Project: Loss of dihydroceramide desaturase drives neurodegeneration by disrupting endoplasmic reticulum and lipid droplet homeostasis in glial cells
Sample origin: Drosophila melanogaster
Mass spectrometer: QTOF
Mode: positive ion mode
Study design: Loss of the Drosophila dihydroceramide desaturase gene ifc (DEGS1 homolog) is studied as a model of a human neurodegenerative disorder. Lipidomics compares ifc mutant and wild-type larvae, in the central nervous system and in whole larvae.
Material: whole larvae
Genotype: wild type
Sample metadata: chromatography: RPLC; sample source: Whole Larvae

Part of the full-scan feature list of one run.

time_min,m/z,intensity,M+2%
0.59,904.759,9.5e3,-
0.59,930.774,9.5e3,-
0.59,932.788,7.7e3,-
0.59,340.394,7.5e3,-
0.59,935.731,7.0e3,108
0.59,906.770,6.5e3,37
0.59,911.728,6.2e3,-
0.59,960.748,6.1e3,-
0.59,946.771,5.8e3,-
0.59,958.736,5.7e3,-
0.59,951.720,5.6e3,-
0.59,909.715,5.4e3,-
0.59,965.702,4.9e3,-
0.59,934.729,4.8e3,-
0.59,944.754,4.8e3,-
0.59,925.707,4.5e3,-
0.59,933.718,4.4e3,-
0.59,928.754,4.3e3,-
0.59,988.850,4.2e3,-
0.59,949.708,4.2e3,-
0.59,921.750,4.1e3,76
0.59,929.754,4.1e3,-
0.59,963.688,4.1e3,-
0.59,918.805,3.9e3,-
0.59,918.737,3.9e3,-
0.59,920.750,3.9e3,-
0.59,953.732,3.7e3,-
0.59,916.793,3.7e3,-
0.59,932.716,3.6e3,-
0.59,923.693,3.6e3,-
0.59,902.740,3.5e3,-
0.59,967.715,3.5e3,-
0.59,895.734,3.3e3,-
0.59,878.739,3.2e3,74
0.59,927.722,3.2e3,-
0.59,902.811,3.1e3,-
0.59,897.748,2.9e3,-
0.59,939.688,2.9e3,-
0.59,1014.865,2.9e3,94
0.59,942.734,2.8e3,-
0.59,907.703,2.7e3,-
0.59,957.770,2.7e3,-
0.59,947.696,2.6e3,-
0.59,941.709,2.5e3,-
0.59,974.731,2.4e3,-
0.59,827.598,2.4e3,-
0.59,981.693,2.3e3,-
0.59,976.745,2.2e3,-
0.59,904.822,2.2e3,-
0.59,792.662,2.2e3,-
0.59,893.721,2.2e3,-
0.59,888.755,2.1e3,-
0.59,914.764,2.1e3,-
0.59,990.734,2.1e3,-
0.59,885.711,2.1e3,-
0.59,312.362,2.1e3,-
0.59,813.605,2.1e3,-
0.59,382.404,2.1e3,-
0.59,1030.848,2.1e3,-
0.59,969.738,2.0e3,-
0.59,820.631,2.0e3,-
0.59,983.717,1.9e3,-
0.59,881.755,1.8e3,-
0.59,979.681,1.8e3,-
0.59,843.594,1.8e3,-
0.59,1044.841,1.8e3,-
0.59,874.780,1.7e3,-
0.59,1028.840,1.7e3,-
0.59,883.694,1.7e3,-
0.59,806.646,1.7e3,-
0.59,916.719,1.7e3,-
0.59,1042.825,1.7e3,-
0.59,175.120,1.7e3,-
0.59,899.765,1.6e3,-
0.59,766.648,1.6e3,-
0.59,841.584,1.6e3,-
0.59,823.645,1.6e3,-
0.59,155.107,1.5e3,-
0.59,961.674,1.5e3,-
0.59,136.062,1.5e3,-
0.59,1004.838,1.4e3,-
0.60,229.097,4.4e3,-
0.60,156.077,2.5e3,-
0.60,110.070,2.0e3,-
0.60,139.123,1.7e3,-
0.60,242.118,3.2e3,-
0.60,440.862,2.5e3,-
0.61,108.044,1.9e3,-
0.62,594.844,4.4e3,-
0.62,616.825,2.2e3,-
0.62,88.086,1.6e3,-
0.62,638.806,1.4e3,-
0.63,396.898,6.6e3,-
0.63,418.880,3.7e3,-
0.63,968.752,2.0e3,-
0.64,228.090,3.7e3,-
0.64,242.917,2.5e3,-
0.64,138.092,1.9e3,-
0.65,220.935,5.8e3,-
0.65,85.051,1.6e3,-
